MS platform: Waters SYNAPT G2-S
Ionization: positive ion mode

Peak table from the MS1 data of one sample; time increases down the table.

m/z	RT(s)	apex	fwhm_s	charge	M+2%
193.098	205	1.4e3	19	-	-
515.535	205	1.4e3	29	-	-
368.169	205	1.2e3	7	-	-
463.252	205	1.2e3	7	-	-
550.625	205	1.0e3	25	-	-
233.152	205	1.0e3	7	-	-
238.105	205	1.0e3	13	-	-
154.072	205	9.0e2	20	-	-
167.081	205	8.9e2	20	-	-
281.147	205	8.4e2	19	-	-
269.080	205	8.3e2	5	-	-
212.102	205	7.6e2	8	-	-
762.215	205	7.5e2	25	-	-
333.145	205	6.7e2	7	-	-
282.179	205	6.7e2	12	-	-
302.148	205	6.6e2	17	-	-
343.148	205	6.3e2	17	-	-
250.143	205	6.2e2	19	-	-
305.150	205	6.2e2	14	-	-
147.117	205	6.1e2	16	-	-
191.106	205	5.9e2	21	-	-
211.108	205	5.7e2	21	-	-
265.114	205	5.5e2	20	-	-
319.175	205	5.2e2	19	-	-
182.117	206	1.3e3	13	-	-
195.112	206	1.1e3	23	-	-
224.090	206	1.0e3	12	-	-
555.307	206	1.0e3	16	-	-
198.112	206	9.8e2	13	-	-
445.112	206	6.9e2	6	-	-
307.126	206	6.7e2	13	-	-
168.101	206	6.1e2	25	-	-
252.084	206	6.0e2	16	-	-
152.107	206	5.8e2	27	-	-
182.067	207	1.9e3	21	-	-
229.154	207	1.6e3	33	-	-
331.131	207	1.3e3	7	-	-
154.122	207	1.2e3	16	-	-
136.075	207	1.2e3	18	-	-
263.084	207	1.2e3	27	-	-
296.196	207	1.1e3	12	-	-
269.149	207	1.0e3	28	-	-
220.061	207	9.7e2	9	-	-
258.114	207	9.3e2	5	-	-
363.161	207	8.4e2	15	-	-
283.164	207	7.0e2	20	-	-
303.136	207	6.5e2	6	-	-
209.117	207	6.2e2	30	-	-
267.146	207	5.2e2	7	-	-
226.107	207	5.0e2	25	-	-
760.217	208	2.2e3	36	-	-
158.026	208	1.8e3	10	-	-
285.144	208	1.5e3	15	1	-
225.123	208	1.0e3	24	-	-
306.964	208	9.2e2	17	-	-
322.938	208	8.6e2	17	-	-
424.194	208	8.3e2	7	-	-
189.051	208	8.1e2	11	-	-
297.086	208	7.8e2	21	-	-
121.101	208	6.6e2	21	-	-
184.096	208	6.3e2	22	-	-
150.055	208	5.5e2	22	-	-
310.211	209	1.7e3	9	-	-
319.133	209	1.3e3	11	-	-
216.122	209	9.3e2	13	-	-
235.144	209	6.4e2	11	-	-
241.118	209	5.6e2	22	-	-
166.105	210	2.6e3	7	-	-
137.071	210	1.3e3	15	-	-
259.074	210	9.1e2	17	-	-
615.401	210	8.2e2	19	-	-
419.132	210	8.1e2	9	-	-
296.160	210	7.3e2	12	-	-
178.086	210	7.1e2	23	-	-
441.114	210	7.0e2	10	-	-
133.064	210	6.9e2	16	-	-
234.131	210	6.9e2	17	-	-
423.198	210	6.2e2	21	-	-
208.169	210	5.9e2	42	-	-
267.101	210	5.9e2	11	-	-
238.068	210	5.1e2	12	-	-
130.122	210	5.0e2	21	-	-
383.111	212	2.6e3	7	1	-
834.238	212	1.7e3	16	-	-
457.088	212	1.3e3	9	-	-
107.049	212	1.3e3	15	-	-
123.044	212	1.2e3	12	-	-
308.104	212	1.1e3	7	-	-
224.128	212	8.4e2	23	-	-
268.165	212	8.1e2	15	-	-
687.204	212	7.6e2	15	-	-
244.117	212	6.4e2	17	-	-
338.170	212	5.5e2	11	-	-
304.164	212	5.2e2	24	-	-
309.110	212	5.1e2	6	-	-
268.117	213	1.2e3	16	-	-
191.142	213	6.6e2	20	-	-
252.134	213	5.7e2	22	-	-
236.056	213	5.6e2	12	-	-
407.167	213	5.2e2	22	-	-
237.148	214	2.0e3	9	-	-
147.044	214	1.5e3	10	-	-
449.106	214	1.5e3	9	1	-
282.145	214	8.1e2	16	-	-
181.105	214	7.1e2	11	-	-
259.165	214	6.2e2	25	-	-
266.150	215	1.4e3	13	-	-
190.049	215	7.1e2	28	-	-
199.062	215	6.4e2	19	-	-
612.180	215	5.7e2	21	-	-
119.049	215	5.2e2	30	-	-
305.160	217	9.6e2	13	-	-
325.138	217	5.4e2	17	-	-
382.244	219	2.1e3	5	1	-
165.066	220	1.6e3	17	-	-
213.087	220	1.2e3	19	1	-
279.094	220	6.0e2	18	-	-
155.118	220	5.6e2	15	-	-
158.458	220	5.0e2	7	-	-
138.103	221	7.1e2	9	-	-
485.049	221	5.8e2	8	-	-
198.073	222	6.6e2	33	-	-
469.070	222	6.6e2	5	-	-
485.044	222	5.5e2	8	-	-
223.132	222	5.4e2	13	-	-
553.292	223	9.3e2	15	-	-
256.103	224	2.5e3	16	-	-
159.149	225	8.5e2	10	-	-
487.505	225	6.6e2	19	-	-
244.098	225	5.6e2	12	-	-
144.081	226	2.7e3	8	-	-
834.229	226	5.4e2	7	-	-
217.097	228	1.1e3	9	-	-
197.117	228	6.9e2	44	-	-
179.045	228	6.0e2	14	-	-
151.039	228	5.8e2	27	-	-
179.118	229	2.9e3	11	1	-
181.086	229	2.8e3	8	1	-
237.148	229	2.2e3	8	-	-
379.135	229	1.6e3	9	1	-
135.080	229	1.3e3	9	-	-
319.136	229	1.2e3	9	-	-
140.107	229	1.0e3	29	-	-
363.162	229	8.3e2	10	-	-
177.054	229	8.0e2	15	-	-
343.149	229	7.3e2	7	1	-
175.148	229	6.0e2	12	-	-
347.066	229	5.0e2	8	-	-
154.061	230	1.1e3	9	-	-
158.080	230	1.1e3	14	3	-
149.059	230	1.0e3	43	-	-
114.091	230	9.2e2	11	-	-
151.086	230	5.6e2	11	-	-
209.055	231	2.1e3	15	-	-
267.058	231	1.6e3	13	-	-
191.045	231	1.1e3	15	-	-
423.161	231	1.1e3	14	-	-
462.113	231	7.4e2	7	-	-
155.045	231	7.1e2	14	-	-
123.044	231	5.5e2	11	-	-
177.164	232	1.8e3	8	-	-
335.109	232	1.2e3	11	-	-
118.065	232	1.1e3	29	-	-
760.224	232	6.5e2	9	-	-
399.125	232	6.5e2	16	-	-
167.070	232	6.1e2	23	-	-
427.168	232	5.9e2	6	-	-
151.075	232	5.4e2	16	-	-
433.110	233	2.9e3	11	1	-
266.151	233	5.5e2	13	-	-
158.424	233	5.1e2	4	-	-
137.060	234	1.1e3	11	-	-
411.197	234	5.5e2	13	-	-
103.054	235	6.7e2	12	-	-
130.065	236	2.1e3	16	1	-
112.112	236	1.0e3	26	-	-
119.086	236	9.4e2	10	-	-
411.199	236	9.3e2	11	-	-
197.077	236	7.8e2	25	-	-
157.076	237	2.1e3	16	-	-
203.081	237	1.7e3	18	-	-
245.092	237	1.6e3	13	1	-
175.086	237	1.3e3	18	-	-
323.193	237	1.2e3	7	-	-
132.044	237	1.2e3	13	-	-
158.060	237	8.8e2	15	-	-
415.098	237	5.2e2	14	-	-
201.066	238	2.6e3	11	1	-
102.055	238	1.7e3	28	-	-
463.992	238	1.4e3	11	1	-
221.091	238	1.2e3	13	-	-
144.267	238	6.9e2	16	-	-
275.196	238	6.5e2	17	-	-
188.070	239	1.7e3	12	1	-
263.102	239	1.7e3	20	1	-
299.055	239	1.4e3	16	1	-
184.056	239	1.4e3	16	-	-
146.060	239	1.1e3	12	-	-
346.222	239	7.5e2	10	-	-
144.181	239	5.5e2	15	-	-
244.061	239	5.1e2	5	-	-
382.149	240	1.3e3	22	1	-
294.057	240	1.1e3	10	-	-
144.374	240	1.0e3	10	-	-
309.178	241	2.4e3	15	1	-
244.078	241	9.2e2	13	-	-
144.349	241	7.6e2	12	-	-
832.233	241	6.3e2	6	-	-
186.076	241	6.2e2	16	-	-
128.106	241	5.7e2	15	-	-
144.302	241	5.1e2	16	-	-
144.418	242	9.0e2	7	-	-
144.320	242	6.9e2	8	-	-
144.426	242	5.5e2	9	-	-
332.133	244	1.6e3	16	1	-
183.061	244	1.3e3	16	-	-
156.042	244	1.1e3	12	-	-
144.381	244	8.0e2	14	-	-
156.102	244	7.9e2	23	-	-
297.143	244	6.6e2	6	-	-
144.243	244	5.7e2	7	-	-
267.136	245	1.1e3	13	-	-
283.163	245	1.1e3	13	1	-
144.365	245	9.6e2	14	-	-
469.051	245	8.8e2	12	-	-
144.295	245	8.1e2	6	-	-
242.185	245	5.9e2	8	-	-
256.048	246	1.5e3	16	-	-
238.093	246	1.1e3	13	-	-
144.336	246	1.0e3	9	-	-
453.079	246	6.3e2	11	-	-
215.048	246	6.1e2	13	-	-
144.400	246	5.6e2	15	-	-
144.212	246	5.3e2	8	-	-
199.075	247	9.3e2	11	-	-
144.431	247	7.0e2	11	-	-
144.369	248	8.5e2	9	-	-
203.122	248	7.7e2	12	-	-
237.054	248	7.5e2	11	-	-
209.153	248	5.3e2	24	-	-
505.096	249	1.2e3	16	-	-
545.113	249	8.4e2	8	1	-
227.070	249	7.0e2	15	-	-
144.358	249	6.9e2	14	-	-
144.406	249	6.8e2	17	-	-
220.082	249	6.8e2	14	-	-
279.133	250	2.8e3	12	1	-
261.180	250	2.2e3	14	1	-
380.133	250	1.1e3	12	-	-
144.387	250	9.9e2	9	-	-
152.057	251	1.9e3	14	-	-
134.060	251	1.1e3	15	-	-
128.070	251	9.5e2	24	-	-
452.153	251	6.7e2	10	-	-
255.133	251	5.1e2	15	-	-
527.047	252	1.7e3	11	-	-
181.061	252	1.7e3	11	-	-
132.065	252	1.1e3	13	-	-
152.070	252	1.1e3	14	-	-
210.112	252	8.9e2	10	-	-
130.086	252	8.7e2	10	-	-
158.060	252	7.2e2	9	-	-
175.148	252	6.6e2	11	-	-
162.021	252	6.6e2	23	-	-
165.091	252	5.6e2	14	-	-
228.053	252	5.4e2	17	-	-
153.067	252	5.3e2	10	-	-
168.066	252	5.2e2	14	-	-
203.081	253	8.6e2	11	-	-
221.119	253	7.1e2	10	-	-
351.015	253	6.2e2	11	-	-
178.086	253	5.8e2	16	-	-
254.149	254	1.1e3	11	-	-
287.054	254	9.6e2	15	-	-
175.105	254	7.2e2	4	-	-
265.119	254	6.8e2	10	-	-
173.131	254	5.7e2	17	-	-
158.129	254	5.3e2	17	-	-
196.082	255	1.5e3	11	-	-
188.034	255	8.9e2	11	-	-
221.092	255	6.0e2	10	-	-
307.122	256	9.8e2	7	-	-
187.074	256	9.3e2	8	-	-
132.137	256	8.7e2	4	-	-
437.102	256	7.4e2	10	-	-
123.044	256	6.9e2	19	-	-
190.050	256	6.1e2	11	-	-
239.101	256	5.8e2	9	-	-
171.112	256	5.5e2	6	-	-
562.115	256	5.3e2	8	-	-
107.049	256	5.3e2	23	-	-
136.075	256	5.3e2	12	-	-
208.059	256	5.3e2	15	-	-
181.086	256	5.2e2	17	-	-
350.122	257	2.3e3	10	1	-
184.096	257	2.3e3	10	-	-
165.054	257	2.2e3	10	-	-
129.055	257	1.4e3	10	-	-
172.096	257	1.2e3	13	-	-
192.032	257	1.1e3	10	-	-
231.134	257	1.0e3	7	-	-
243.133	257	9.6e2	9	-	-
174.091	257	9.4e2	10	-	-
175.109	257	9.2e2	9	-	-
137.059	257	9.1e2	13	-	-
222.097	257	9.1e2	15	-	-
124.075	257	9.0e2	14	-	-
209.117	257	8.9e2	11	-	-
269.150	257	8.8e2	11	-	-
213.123	257	8.8e2	10	-	-
241.086	257	8.3e2	10	-	-
285.101	257	8.2e2	9	-	-
152.034	257	8.0e2	12	-	-
149.096	257	8.0e2	14	-	-
463.085	257	7.8e2	13	-	-
130.050	257	7.6e2	12	-	-
157.097	257	7.3e2	12	-	-
254.102	257	6.3e2	15	-	-
179.081	257	6.1e2	8	-	-
202.053	257	6.0e2	12	-	-
142.086	257	5.9e2	15	-	-
135.055	257	5.4e2	12	-	-
165.065	257	5.3e2	20	-	-
206.102	258	2.8e3	10	1	-
125.071	258	1.7e3	10	-	-
217.118	258	1.5e3	10	-	-
148.097	258	1.5e3	12	-	-
138.022	258	1.3e3	10	-	-
150.056	258	1.3e3	13	-	-
188.091	258	1.3e3	10	-	-
181.133	258	1.2e3	12	-	-
156.032	258	1.2e3	7	-	-
210.043	258	1.2e3	11	-	-
378.083	258	1.1e3	11	-	-
189.125	258	1.0e3	15	-	-
153.138	258	1.0e3	12	-	-
154.050	258	1.0e3	11	-	-
261.145	258	9.6e2	9	-	-
199.107	258	9.1e2	11	-	-
228.097	258	9.1e2	10	-	-
310.129	258	8.9e2	7	-	-
144.065	258	8.5e2	26	-	-
158.081	258	8.2e2	7	-	-
183.043	258	7.8e2	10	-	-
254.069	258	7.5e2	9	-	-
224.113	258	7.4e2	12	-	-
501.187	258	7.4e2	5	-	-
289.138	258	6.4e2	9	-	-
190.086	258	6.4e2	11	-	-
164.037	258	6.1e2	8	-	-
238.092	258	6.0e2	10	-	-
477.098	258	5.6e2	7	-	-
156.065	258	5.6e2	10	-	-
116.034	258	5.5e2	12	-	-
122.060	258	5.1e2	12	-	-
209.128	260	2.4e3	11	-	-
240.159	260	1.0e3	6	-	-
531.076	260	8.7e2	4	-	-
781.102	260	8.3e2	6	-	-
301.070	260	7.8e2	10	-	-
227.102	260	7.1e2	12	-	-
769.118	260	7.0e2	4	-	-
177.102	260	6.7e2	12	-	-
281.047	260	6.2e2	7	-	-
755.086	260	5.8e2	9	-	-
406.062	260	5.7e2	6	-	-
789.044	260	5.1e2	13	-	-
116.107	261	2.8e3	5	-	-
165.102	261	2.0e3	6	-	-
759.606	261	1.2e3	5	1	-
223.144	261	1.1e3	5	-	-
822.120	261	8.7e2	6	-	-
563.570	261	8.0e2	5	-	-
285.154	261	6.4e2	10	-	-
768.117	261	6.1e2	6	-	-
450.138	261	5.3e2	7	-	-
283.138	261	5.2e2	11	-	-
164.070	262	2.3e3	23	-	-
179.005	262	2.1e3	7	-	-
558.126	262	2.0e3	4	1	-
433.111	262	1.7e3	9	1	-
227.139	262	9.4e2	7	-	-
163.038	262	7.3e2	13	-	-
175.122	262	6.3e2	4	-	-
145.134	263	2.3e3	3	-	-
128.107	263	1.1e3	3	-	-
398.032	263	9.1e2	13	-	-
523.046	263	8.1e2	8	-	-
172.108	263	6.4e2	4	-	-
100.076	264	1.6e3	4	-	-
139.049	264	1.1e3	17	-	-
511.052	264	1.1e3	9	-	-
225.123	264	1.0e3	4	-	-
218.139	264	9.8e2	8	-	-
215.118	264	7.4e2	18	-	-
188.072	264	5.1e2	5	-	-
332.133	265	1.8e3	12	-	-
274.118	266	2.2e3	3	1	-
120.102	266	9.0e2	4	-	-
110.060	266	6.5e2	17	-	-
